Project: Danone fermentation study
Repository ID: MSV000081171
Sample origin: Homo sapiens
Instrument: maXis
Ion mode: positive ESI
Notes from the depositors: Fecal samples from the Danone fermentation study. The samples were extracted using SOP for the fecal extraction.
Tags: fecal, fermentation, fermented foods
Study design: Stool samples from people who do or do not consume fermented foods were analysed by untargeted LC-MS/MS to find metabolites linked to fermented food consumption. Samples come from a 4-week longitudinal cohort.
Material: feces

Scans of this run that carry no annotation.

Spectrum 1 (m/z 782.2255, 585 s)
782.2224(999)
117.0909(433)
679.4597(391)
87.0450(348)
621.4203(327)
101.0956(290)
779.5910(281)
175.1321(279)
438.2899(260)
737.5011(243)
447.2874(237)
363.9143(234)
779.5318(232)
780.2290(213)
467.3168(199)
505.3371(196)
389.2682(190)
778.4879(190)
467.8189(177)
780.6367(177)
780.5621(171)
496.3239(169)
661.4520(161)
612.4074(160)

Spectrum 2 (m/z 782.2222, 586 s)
782.2216(999)
467.3118(509)
438.2832(395)
175.1308(390)
447.2913(333)
679.4744(327)
779.5269(300)
780.5691(284)
496.3226(271)
505.3272(263)
780.2252(262)
496.8336(258)
117.0918(254)
157.1214(240)
737.4961(240)
525.3487(209)
563.3793(201)
779.6614(201)
467.8120(196)
779.5848(192)
699.4767(188)
583.3926(187)
101.0958(176)
99.0813(172)
778.5627(159)
778.6578(157)

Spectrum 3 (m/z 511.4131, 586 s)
511.4116(999)
282.2793(225)
142.9369(199)
509.5025(192)
254.2426(155)
509.2592(121)
227.1326(97)
509.4506(73)
311.3208(61)
509.3090(60)
121.9690(56)
256.2603(54)
431.2843(54)
144.9387(53)
469.3074(53)
509.2270(53)
133.1024(51)
205.0889(49)
310.3054(48)
508.5723(48)
193.1425(43)
299.2972(43)
226.2515(41)
228.1203(41)
253.2630(41)
281.2734(41)
465.3848(41)
115.9635(39)
226.8848(39)
411.2751(37)
163.0778(36)
255.2569(36)
444.3045(36)
87.0453(34)
118.0852(34)
177.0563(34)

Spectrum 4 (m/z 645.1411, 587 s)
447.2923(999)
389.2502(783)
247.8292(764)
505.3334(760)
267.1763(751)
621.4156(673)
117.0903(671)
99.0801(634)
563.3759(583)
467.3109(578)
438.2874(552)
233.1752(523)
409.2670(506)
286.8593(497)
186.1235(488)
496.3301(445)
305.8669(439)
302.2075(435)
81.0320(410)
331.2094(410)
467.8145(410)
215.1476(390)
643.4930(371)
244.1681(337)
175.1308(320)
448.2934(284)
554.3668(280)
344.9027(275)
157.1220(271)
380.2418(265)

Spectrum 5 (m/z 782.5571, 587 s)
782.5608(999)
737.5034(600)
496.3341(564)
621.4164(534)
87.0434(517)
554.3710(444)
117.0910(437)
679.4654(437)
447.3003(404)
101.0940(397)
780.5237(345)
779.5256(342)
467.3048(333)
244.1680(309)
554.8714(295)
409.2630(293)
525.3487(293)
583.3917(283)
438.2960(279)
81.0322(276)
215.1448(269)
175.1326(260)
389.2530(255)
622.4316(238)

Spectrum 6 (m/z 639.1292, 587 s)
389.2464(999)
117.0914(959)
81.0310(949)
409.2687(860)
447.2900(827)
267.1762(794)
505.3387(772)
467.3081(741)
438.7880(715)
380.2472(653)
496.3292(581)
325.2036(523)
438.2838(521)
101.0947(516)
621.4140(504)
637.1921(500)
99.0792(483)
331.2278(483)
563.3784(471)
157.1031(461)
115.0743(457)
409.7711(454)
331.2086(445)
313.1968(421)
244.1664(390)
525.3600(375)
175.1305(323)
305.8712(320)
363.9114(315)
337.1079(308)
380.7419(306)
215.1440(301)
273.1864(294)
371.2373(294)
496.8344(291)
390.2510(287)

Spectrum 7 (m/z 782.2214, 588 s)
782.2240(999)
679.4554(361)
117.0914(346)
737.5019(346)
780.5646(341)
779.5062(339)
115.0761(338)
87.0448(316)
496.8362(276)
621.4207(263)
409.2653(254)
447.2928(228)
467.8129(228)
496.3240(221)
776.2164(208)
525.3626(206)
554.3755(205)
583.3779(200)
325.2206(198)
583.4073(198)
331.2071(195)
305.8724(190)
779.9045(180)
563.3765(173)
612.4149(168)
101.0975(163)

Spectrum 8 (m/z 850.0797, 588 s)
850.0779(999)
847.0991(390)
847.6165(327)
848.1002(208)
679.5349(151)
807.9988(125)
846.5641(103)
365.1427(85)
847.6826(82)
826.5858(80)
827.5781(80)
157.1213(77)
87.0440(66)
682.5358(65)
846.9078(58)
565.4276(57)
846.0807(55)
827.0710(51)
681.5381(50)
175.1302(47)
99.0795(43)
679.4903(43)
828.0886(41)
293.1920(38)
513.3710(38)
158.1227(37)
567.3106(37)
264.1759(37)
677.5124(36)
719.4810(36)
312.8522(35)
551.2665(35)
678.5089(35)
847.4268(35)
487.2950(34)
507.3337(34)

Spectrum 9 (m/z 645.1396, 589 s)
117.0905(999)
447.2942(976)
621.4202(968)
438.2879(700)
389.2509(676)
467.3102(664)
81.0307(660)
186.1260(659)
247.8284(647)
409.7688(634)
305.8752(605)
409.2659(584)
215.1471(582)
267.1787(580)
505.3329(580)
325.2169(570)
87.0434(534)
273.1820(507)
244.1649(482)
175.1343(469)
563.3798(463)
313.1992(456)
380.2477(452)
331.2126(440)
371.2385(434)
99.0801(427)
351.2235(408)
641.1156(406)
248.1703(398)
622.4210(398)
467.8099(385)
363.9129(381)
302.2076(377)

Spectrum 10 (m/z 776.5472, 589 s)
117.0892(999)
175.1327(865)
99.0791(745)
467.3101(745)
409.2671(721)
81.0319(593)
496.3331(505)
737.5126(488)
525.3521(485)
447.2985(476)
186.1262(441)
157.1042(432)
101.0936(427)
233.1715(421)
215.1465(418)
438.2899(406)
612.4176(406)
583.3798(400)
438.7868(386)
87.0443(371)
306.2076(362)
773.5485(362)
641.4340(348)
108.0858(345)
325.2205(342)
380.2477(342)
554.3792(342)
389.2524(330)
621.4111(312)
679.4650(283)
584.3958(272)
331.2224(269)
525.8531(266)
273.1838(254)
313.1974(248)
363.9141(248)

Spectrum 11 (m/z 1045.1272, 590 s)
961.1697(999)
960.6662(855)
961.6722(564)
962.1735(159)
962.6763(95)
960.1447(93)
959.6360(79)
963.1893(29)
961.9904(13)
960.3409(13)
1042.1892(12)
959.5611(12)
962.0786(11)
1040.6244(11)
1042.1133(11)
960.4860(11)
961.4780(11)
962.7721(11)
1043.6079(11)
851.5771(10)

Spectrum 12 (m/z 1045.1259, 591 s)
961.1689(999)
960.6639(841)
961.6714(587)
962.1663(261)
959.6460(135)
960.1359(124)
962.6768(82)
963.1748(31)
1040.6791(27)
1041.1158(25)
959.9249(23)
960.4666(23)
186.1245(19)
240.1706(18)
907.6181(18)
961.0074(18)
960.9621(18)
962.6188(18)
962.3347(18)
960.5328(17)
1045.1266(17)
1042.7039(16)
961.3325(16)
1021.6038(16)
173.1290(15)
183.0646(15)
982.6576(15)
963.6901(14)
1020.5417(14)
331.2141(14)
684.9616(14)
961.9077(14)
964.4019(14)
825.1980(13)
894.7803(13)
936.6569(13)

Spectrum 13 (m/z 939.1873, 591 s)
175.1338(999)
117.0902(906)
87.0442(801)
233.1724(500)
262.1941(440)
108.0863(420)
291.2142(373)
407.2999(342)
115.0748(229)
329.2451(227)
937.6279(221)
292.2226(209)
320.2357(209)
349.2605(198)
426.3049(173)
204.1547(170)
581.4219(170)
300.2282(149)
937.1402(144)
937.6779(144)
523.3761(136)
639.4778(134)
487.3126(131)
465.3408(129)
157.1236(126)
389.2916(124)
935.7294(118)
937.3533(113)
231.1663(106)
368.2667(106)
337.0966(100)
936.6481(93)
330.2076(90)
333.1987(90)
503.3729(90)
251.1853(88)

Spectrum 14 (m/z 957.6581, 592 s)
957.6655(999)
795.5479(635)
737.5004(631)
679.4659(603)
621.4216(597)
87.0437(564)
117.0918(440)
937.1364(433)
853.5880(405)
447.2942(341)
505.3407(337)
175.1326(329)
563.3724(326)
911.6291(297)
389.2507(284)
936.6303(238)
854.5872(233)
738.5012(226)
955.7045(221)
912.6208(219)
796.5489(215)
233.1725(209)
954.6741(209)
331.2135(199)
157.1183(180)
186.1223(178)
99.0797(174)
937.6367(172)
564.3857(165)
680.4598(158)
622.4335(140)
255.1593(129)
797.5509(124)
271.1548(123)
81.0310(121)
313.1954(120)

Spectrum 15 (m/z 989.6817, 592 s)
989.6869(999)
987.1970(150)
987.7221(149)
961.1808(100)
986.7022(91)
117.0926(60)
985.7053(56)
233.1759(56)
101.0993(52)
563.3834(51)
986.1632(47)
159.1431(44)
960.6836(44)
986.2128(44)
737.5038(42)
621.4133(41)
969.6804(40)
987.4917(37)
932.4167(36)
329.1953(35)
988.1199(34)
913.6313(33)
337.0992(32)
838.0769(32)
903.1533(31)
853.6146(30)
185.1150(29)
697.1465(29)
371.2397(29)
649.3927(29)
903.6425(29)
661.4378(27)
959.6364(27)
960.1504(27)
985.2064(27)
431.2438(26)

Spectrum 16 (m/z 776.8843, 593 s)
175.1336(999)
117.0899(876)
438.2901(741)
467.3127(704)
621.4165(631)
99.0803(615)
389.2585(602)
115.0731(599)
679.4659(594)
101.0958(589)
737.5013(581)
583.3980(573)
496.3259(536)
157.1210(492)
554.3731(484)
87.0445(481)
186.1228(481)
563.3717(470)
525.3491(468)
81.0311(460)
447.2939(410)
641.4326(400)
438.7819(387)
247.8287(381)
467.8022(371)
496.8301(368)
505.3286(352)
409.7708(342)
603.4125(339)
267.1757(329)
554.8711(321)
305.8696(313)
255.1559(310)
215.1474(308)
363.9135(308)
448.2967(308)

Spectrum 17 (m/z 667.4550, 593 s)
667.4539(999)
365.1341(145)
665.5670(109)
325.2030(91)
648.4427(90)
619.4017(75)
665.4540(74)
664.4562(71)
186.1256(70)
302.2049(67)
648.1123(61)
563.3824(57)
665.7922(55)
665.1320(53)
387.2469(51)
99.0396(49)
664.5427(48)
371.2340(47)
87.0418(45)
244.1652(44)
409.2731(44)

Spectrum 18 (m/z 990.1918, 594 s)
990.1863(999)
988.6782(381)
987.2124(143)
987.7139(102)
986.6976(83)
988.1991(66)
679.4694(48)
961.1686(45)
99.0813(43)
337.1009(36)
737.4779(31)
186.1236(29)
563.3741(29)
87.0431(27)
959.6270(27)
986.1657(26)
505.3348(24)
447.2873(24)
961.6667(24)
960.6509(23)
987.0528(23)
621.4142(21)
851.5745(21)
338.1365(21)
902.0996(21)
988.4798(20)
795.5464(19)
854.5761(19)
986.8651(19)
988.1063(19)
389.2501(18)
906.1875(18)
292.2193(17)
389.7845(17)
291.2195(16)
735.4772(16)

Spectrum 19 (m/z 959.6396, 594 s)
959.6453(999)
957.6696(283)
957.1652(255)
87.0436(114)
937.1411(101)
936.6437(98)
621.4216(93)
679.4560(86)
737.5001(78)
911.6262(75)
795.5453(69)
81.0315(67)
956.2179(59)
175.1314(54)
505.3382(52)
738.5145(52)
99.0801(51)
389.2524(48)
563.3740(44)
955.6998(42)
853.5836(42)
157.1207(42)
937.6403(42)
796.5527(37)
622.4277(35)
447.2945(33)
117.0931(33)
680.4730(33)
115.0733(30)
215.1433(29)
938.1456(29)
203.1279(29)
302.2061(28)
157.1047(28)
313.2016(28)
957.9615(27)

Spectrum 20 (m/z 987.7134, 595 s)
987.7076(999)
117.0917(272)
986.2056(269)
621.4405(200)
737.5014(192)
679.4567(168)
447.3020(136)
795.5348(136)
985.2241(136)
81.0308(133)
985.7460(128)
853.5873(126)
175.1322(123)
563.3786(118)
983.6786(115)
99.0797(113)
902.1117(109)
984.7462(107)
505.3398(102)
680.4731(102)
186.1247(101)
969.6727(99)
983.6357(94)
985.6817(88)
185.1182(86)
445.2655(82)
503.3195(82)
880.6251(80)
903.1170(80)
195.1109(75)
957.7197(75)
854.5711(72)

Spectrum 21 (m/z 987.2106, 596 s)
987.2135(999)
679.4545(311)
984.7276(232)
505.3345(219)
911.6387(219)
563.3866(214)
233.1749(205)
621.4102(201)
853.5908(201)
796.5427(163)
795.5397(158)
985.2261(158)
503.3245(137)
302.2119(130)
969.6738(126)
389.2505(122)
738.5057(122)
81.0317(119)
737.5027(118)
186.1270(113)
175.1319(108)
561.3555(108)
983.7389(103)
680.4623(100)
337.1084(98)
157.1046(97)
912.6317(97)
487.3228(95)
291.2188(92)
255.1574(82)
984.6468(82)
970.6665(79)
622.4428(77)
984.7848(77)

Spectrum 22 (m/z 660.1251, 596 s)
657.7767(999)
657.4417(842)
658.1145(704)
658.4411(388)
117.0902(339)
267.1787(335)
244.1638(269)
175.1350(253)
525.3553(247)
99.0803(239)
81.0293(238)
438.2842(232)
115.0750(229)
157.1255(193)
468.3076(193)
445.2824(184)
658.5246(184)
247.8325(173)
621.4158(172)
657.4946(169)
305.8738(164)
496.3376(149)
313.2001(147)
467.3098(144)
302.2100(137)
87.0429(127)
409.2665(123)
373.2377(121)
641.4420(121)
215.1381(120)
228.8181(120)
273.1889(120)
101.0966(110)
389.2584(109)
305.2022(104)
186.1205(103)

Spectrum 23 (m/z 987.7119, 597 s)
987.7151(999)
986.1935(228)
737.5034(186)
853.5891(186)
505.3400(170)
447.2959(166)
175.1323(151)
563.3738(141)
117.0894(139)
795.5602(131)
233.1774(129)
679.4644(128)
115.0741(120)
87.0430(119)
911.6303(95)
854.5925(93)
909.6109(88)
793.5272(82)
969.6639(81)
985.2334(76)
99.0786(75)
369.2655(75)
738.4970(75)
81.0333(73)
371.2350(73)
984.7303(72)
621.4147(71)
186.1221(70)
365.1395(70)
966.1710(69)
796.5424(67)
503.3179(65)
562.3597(63)
960.6821(63)
979.2028(56)

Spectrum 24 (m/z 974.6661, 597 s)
974.6676(999)
972.6884(185)
175.1316(126)
737.5124(109)
972.2132(91)
853.5911(87)
970.6958(79)
971.6711(78)
679.4655(77)
951.6463(75)
117.0894(71)
115.0738(68)
505.3390(67)
795.5403(66)
157.1199(62)
271.2175(60)
707.4482(60)
101.0919(58)
291.2269(58)
389.2595(56)
621.4117(56)
274.1877(55)
340.2401(50)
561.3651(44)
186.1110(42)
680.4570(42)
735.4904(42)
445.2896(41)
503.3050(40)
677.4483(40)
360.2542(39)
448.3022(39)
623.4353(39)
851.5837(39)
159.1380(38)
952.1609(38)

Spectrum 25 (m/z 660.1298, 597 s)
657.7750(999)
657.4370(977)
658.1102(694)
267.1770(485)
117.0896(481)
247.8319(398)
409.2687(359)
447.2938(347)
81.0303(342)
657.5123(340)
175.1321(315)
244.1667(286)
438.2811(272)
658.4463(258)
291.2183(254)
505.3322(248)
273.1891(232)
99.0805(229)
87.0450(216)
186.1206(215)
215.1446(192)
101.0955(187)
302.2102(178)
331.2099(175)
563.3734(175)
525.3438(172)
286.8585(171)
325.2256(164)
233.1774(160)
438.7859(160)
621.4162(160)
380.2508(156)
657.1038(152)
496.8322(150)
309.2720(146)
247.1572(143)

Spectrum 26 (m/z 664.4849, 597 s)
117.0908(999)
447.2933(933)
505.3300(901)
186.1225(846)
389.2585(822)
99.0804(769)
233.1740(719)
175.1334(658)
621.4198(595)
115.0762(571)
157.1251(558)
244.1683(539)
660.1300(516)
467.3129(494)
305.8710(489)
273.1918(486)
496.3255(486)
215.1421(444)
660.7920(441)
267.1761(439)
325.1990(423)
247.8310(415)
525.3542(412)
563.3765(402)
228.8137(386)
101.0949(380)
661.4459(375)

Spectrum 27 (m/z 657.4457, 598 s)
657.4385(999)
438.2887(410)
525.3468(370)
409.2629(342)
496.3254(302)
654.5319(266)
467.3062(256)
267.1808(254)
175.1327(251)
233.1739(249)
487.3273(245)
117.0919(220)
447.2932(215)
157.1023(213)
115.0749(205)
108.0846(203)
380.2408(199)
466.8047(199)
137.1070(194)
554.3701(194)
101.0959(190)
582.3773(188)
603.4105(186)
370.2444(184)
87.0443(182)
389.2501(177)
273.1838(175)
264.1838(173)
466.3030(173)
244.1658(167)
186.1184(163)
655.5392(148)
215.1446(144)
247.8342(142)
505.3337(142)
355.2688(137)

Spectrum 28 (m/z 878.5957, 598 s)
878.5998(999)
874.6035(237)
876.6171(194)
876.1179(192)
856.0925(160)
875.6629(123)
874.1143(111)
157.1204(76)
855.5877(70)
875.0869(69)
861.3092(64)
875.5744(63)
797.5502(56)
293.1986(54)
856.5972(52)
99.0787(50)
826.5676(44)
874.6871(44)
524.3351(43)
710.5774(43)
640.4567(42)
798.5856(40)
807.5833(39)
859.2603(38)
162.1070(37)
571.3810(36)

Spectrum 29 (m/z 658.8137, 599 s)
117.0899(999)
447.2907(754)
438.2915(630)
244.1628(566)
267.1761(540)
371.2375(534)
380.2476(505)
215.1466(470)
233.1738(435)
247.8295(390)
467.3064(361)
99.0810(358)
175.1318(331)
157.1241(318)
389.2527(307)
305.8678(302)
621.4110(291)
525.3439(286)
496.3271(281)
351.2247(273)
186.1248(262)
467.8106(262)
496.8279(251)
248.1638(235)
287.1961(235)
322.7042(232)
438.8008(224)
563.3834(222)
409.7668(219)
87.0423(216)
306.2091(208)
554.8833(208)
437.2802(206)
505.3318(206)
380.7438(200)
506.3426(195)

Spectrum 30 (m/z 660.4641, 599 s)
117.0909(999)
657.4404(990)
657.7762(739)
658.1002(605)
409.2663(522)
563.3771(514)
389.2498(485)
302.2090(483)
248.1658(472)
658.4421(460)
81.0308(430)
447.2896(427)
247.8299(411)
380.2458(388)
267.1769(380)
175.1329(367)
438.2894(363)
233.1745(338)
228.8192(305)
273.1831(286)
505.3335(277)
101.0931(269)
467.3126(266)
99.0797(261)
157.1218(250)
215.1454(250)
186.1239(247)
496.3333(236)
115.0762(235)
467.8121(227)
244.1631(224)
206.1375(219)
429.2848(206)
657.5287(203)
286.8620(197)
313.2009(195)

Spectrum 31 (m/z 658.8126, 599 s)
438.2883(999)
117.0920(993)
247.8310(978)
267.1784(819)
99.0811(810)
81.0322(796)
505.3395(734)
273.1893(728)
447.2966(666)
175.1323(663)
496.3276(654)
389.2523(634)
409.2701(619)
157.1187(613)
563.3776(607)
157.1042(525)
186.1252(507)
87.0452(492)
437.2827(448)
371.2395(430)
467.3019(424)
115.0754(422)
429.2819(395)
291.2129(380)
313.2035(365)
215.1476(362)
554.3636(351)
233.1756(348)
244.1640(333)
380.2498(318)
525.3527(318)
487.3232(312)
496.8329(312)
506.3309(306)
248.1632(298)
655.7805(292)

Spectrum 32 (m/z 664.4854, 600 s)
117.0900(999)
621.4181(638)
563.3774(616)
447.2921(599)
438.2870(566)
247.8287(530)
505.3351(525)
389.2518(491)
81.0320(473)
175.1320(472)
267.1762(471)
273.1829(465)
305.8741(459)
99.0802(458)
244.1651(419)
215.1451(404)
157.1203(361)
467.3065(352)
409.2654(350)
248.1636(345)
186.1254(334)
233.1748(334)
660.1300(334)
87.0428(326)
325.2161(326)
496.3321(310)
344.8954(309)
380.2435(309)
306.2057(303)
363.9100(289)
525.3437(274)

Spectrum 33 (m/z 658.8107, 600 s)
438.2889(999)
117.0910(948)
409.2653(939)
447.2910(900)
389.2526(817)
81.0305(799)
496.3319(673)
438.7857(649)
267.1783(595)
505.3266(589)
157.1053(583)
247.8322(583)
186.1205(557)
175.1314(544)
215.1452(532)
371.2397(508)
244.1664(470)
467.3101(458)
87.0446(455)
248.1620(446)
448.2926(440)
563.3798(419)
101.0970(413)
313.1959(410)
621.4210(404)
331.2249(398)
409.7703(371)
325.2186(341)
380.2499(341)
525.3505(338)
273.1927(314)
656.4977(305)
429.2856(293)
496.8192(281)
351.2235(278)

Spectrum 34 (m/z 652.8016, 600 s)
337.1041(999)
338.1093(223)
108.0853(112)
117.0911(80)
244.1654(80)
233.1761(77)
175.1351(67)
215.1506(60)
137.1086(57)
87.0440(43)
649.4525(42)
115.0758(38)
81.0298(36)
100.0842(34)
649.4134(33)
253.8524(30)
649.5311(30)
650.4171(30)
291.2176(29)
186.1240(28)
649.1471(26)
389.2438(25)
195.1483(24)
649.1064(23)
224.1756(22)
649.7751(22)
559.3727(21)
101.0970(20)
195.8089(20)
505.3429(20)
563.3747(20)
651.1848(19)
185.1125(17)
99.0814(16)
254.9481(15)
273.1819(15)

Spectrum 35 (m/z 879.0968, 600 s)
879.0995(999)
876.1152(376)
876.6225(310)
855.5932(167)
877.1243(155)
875.6502(84)
856.5837(83)
855.5226(69)
101.0725(66)
322.2198(64)
856.0859(62)
99.0828(56)
157.1248(55)
792.0085(49)
857.5972(49)
264.1784(48)
217.1066(47)
472.2953(46)
875.2110(46)
117.1021(45)
851.5732(44)
783.8745(43)
533.2610(40)
599.4371(39)
875.7200(39)
876.7252(38)
172.0786(37)
123.1245(36)
213.1104(36)
447.2077(36)
812.2273(36)
869.9807(36)
876.2815(36)
357.0930(35)

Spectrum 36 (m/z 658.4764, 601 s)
247.8290(999)
117.0919(946)
267.1769(785)
81.0317(663)
496.3281(643)
505.3343(587)
447.2948(574)
175.1317(562)
244.1660(556)
467.3050(519)
273.1884(497)
389.2494(420)
186.1261(392)
563.3687(348)
409.2665(342)
621.4144(340)
302.2105(309)
371.2447(305)
325.2200(303)
233.1736(295)
313.1992(295)
99.0813(279)
380.7433(279)
157.1179(271)
380.2443(267)
331.2110(255)
438.2961(247)
554.3720(233)
448.2972(214)
286.8606(202)
466.3070(200)
87.0450(192)
437.2757(190)
467.8120(186)
525.3411(182)
655.5084(182)

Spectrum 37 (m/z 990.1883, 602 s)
990.1896(999)
987.7095(153)
988.6646(141)
987.2086(112)
988.2123(101)
986.6829(28)
986.1865(25)
679.4611(21)
737.5003(19)
621.4135(19)
87.0436(17)
795.5457(17)
969.6690(13)
505.3329(13)
563.3754(13)
680.4658(12)
853.5813(12)
117.0890(10)
854.5888(9)
738.5052(9)
796.5573(9)
447.2910(9)
912.6384(9)
389.2527(8)
966.6610(8)
911.6402(8)
966.1632(8)
622.4182(7)
965.6605(6)
215.1468(6)
99.0794(6)
186.1236(6)
302.2055(6)
564.3798(5)
313.1964(5)

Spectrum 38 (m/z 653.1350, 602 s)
337.1032(999)
338.1090(198)
108.0860(110)
117.0899(83)
175.1312(53)
233.1730(50)
195.8034(49)
157.1212(44)
166.1258(41)
81.0294(35)
215.1486(32)
186.1253(31)
101.0931(31)
185.1140(28)
195.1504(26)
176.7925(26)
137.1049(24)
302.7110(24)
260.1849(24)
487.3265(23)
651.5334(23)
505.3320(23)
273.1891(22)
447.2940(22)
651.5046(21)
448.2972(21)
254.1791(20)
215.8211(20)
563.3727(20)
291.2103(19)
339.1058(19)
503.3143(19)
621.4214(19)
331.1980(19)
115.0766(18)
204.1557(17)

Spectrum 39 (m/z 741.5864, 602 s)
741.5815(999)
739.5734(91)
739.5246(86)
331.1915(61)
667.7851(57)
738.5390(54)
738.6490(47)
242.2823(46)
738.5061(46)
233.1717(44)
242.0272(42)
87.0433(41)
105.1257(40)
305.1795(40)
428.2861(36)
476.3432(35)
365.1323(34)
495.2919(34)
737.4778(34)
99.0375(32)
186.1250(32)
669.1376(30)
337.1025(29)
97.0612(28)
575.0147(28)
468.3042(27)
495.7881(27)
667.4709(27)
674.4544(27)
701.4960(27)
727.5165(27)

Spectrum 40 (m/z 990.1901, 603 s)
990.1915(999)
988.6656(168)
987.7124(152)
987.2118(130)
988.2136(99)
986.6859(40)
986.1901(29)
853.5904(20)
87.0446(19)
679.4624(18)
563.3797(18)
621.4214(18)
737.5044(16)
795.5464(14)
965.6614(13)
738.5048(12)
505.3347(11)
969.6733(11)
911.6310(10)
966.1622(10)
99.0820(9)
157.1207(9)
389.2539(9)
175.1308(8)
117.0908(8)
796.5419(8)
912.6351(8)
447.2953(8)
680.4658(7)
81.0308(6)
854.5937(6)
970.6750(6)
978.7034(6)
233.1748(6)
564.3757(5)
987.0128(5)
